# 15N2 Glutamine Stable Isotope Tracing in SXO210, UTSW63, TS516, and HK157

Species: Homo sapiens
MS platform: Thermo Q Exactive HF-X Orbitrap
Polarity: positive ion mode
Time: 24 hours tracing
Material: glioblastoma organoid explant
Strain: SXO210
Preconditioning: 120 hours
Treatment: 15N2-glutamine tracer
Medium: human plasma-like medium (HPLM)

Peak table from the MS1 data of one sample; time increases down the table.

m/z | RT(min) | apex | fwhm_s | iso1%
157.097 | 5.14 | 3.5e4 | 8 | -
209.101 | 5.16 | 6.5e5 | 9 | 7
87.044 | 5.16 | 1.6e5 | 9 | -
80.049 | 5.16 | 1.2e5 | 42 | -
98.096 | 5.16 | 8.6e4 | 15 | -
212.152 | 5.16 | 5.5e4 | 35 | -
126.091 | 5.16 | 5.0e4 | 29 | -
162.148 | 5.16 | 4.5e4 | 14 | -
251.054 | 5.16 | 4.1e4 | 41 | -
114.055 | 5.16 | 3.8e4 | 13 | -
83.046 | 5.16 | 3.5e4 | 48 | -
231.083 | 5.18 | 5.0e5 | 10 | -
130.187 | 5.18 | 2.9e5 | 7 | -
226.127 | 5.18 | 2.2e5 | 10 | -
247.057 | 5.18 | 1.3e5 | 9 | -
362.252 | 5.18 | 9.2e4 | 14 | -
130.169 | 5.18 | 8.7e4 | 12 | -
129.138 | 5.18 | 7.2e4 | 12 | -
151.096 | 5.18 | 6.1e4 | 24 | -
193.133 | 5.18 | 5.8e4 | 30 | -
200.968 | 5.18 | 4.5e4 | 15 | -
420.318 | 5.18 | 4.2e4 | 35 | -
139.111 | 5.18 | 3.9e4 | 14 | -
198.112 | 5.18 | 3.9e4 | 14 | -
313.113 | 5.18 | 3.3e4 | 15 | -
338.883 | 5.20 | 9.2e4 | 27 | -
304.898 | 5.20 | 7.0e4 | 36 | -
211.169 | 5.20 | 3.6e4 | 7 | -
445.163 | 5.22 | 6.0e4 | 38 | -
282.133 | 5.22 | 5.2e4 | 16 | -
404.217 | 5.23 | 8.4e4 | 8 | -
403.178 | 5.23 | 7.6e4 | 36 | -
214.179 | 5.23 | 6.4e4 | 22 | -
391.283 | 5.23 | 4.0e4 | 30 | -
260.906 | 5.25 | 7.7e4 | 17 | -
265.139 | 5.25 | 7.5e4 | 17 | -
202.107 | 5.27 | 7.0e4 | 13 | -
314.146 | 5.27 | 5.2e4 | 22 | -
126.074 | 5.27 | 4.1e4 | 34 | -
234.133 | 5.27 | 3.6e4 | 12 | -
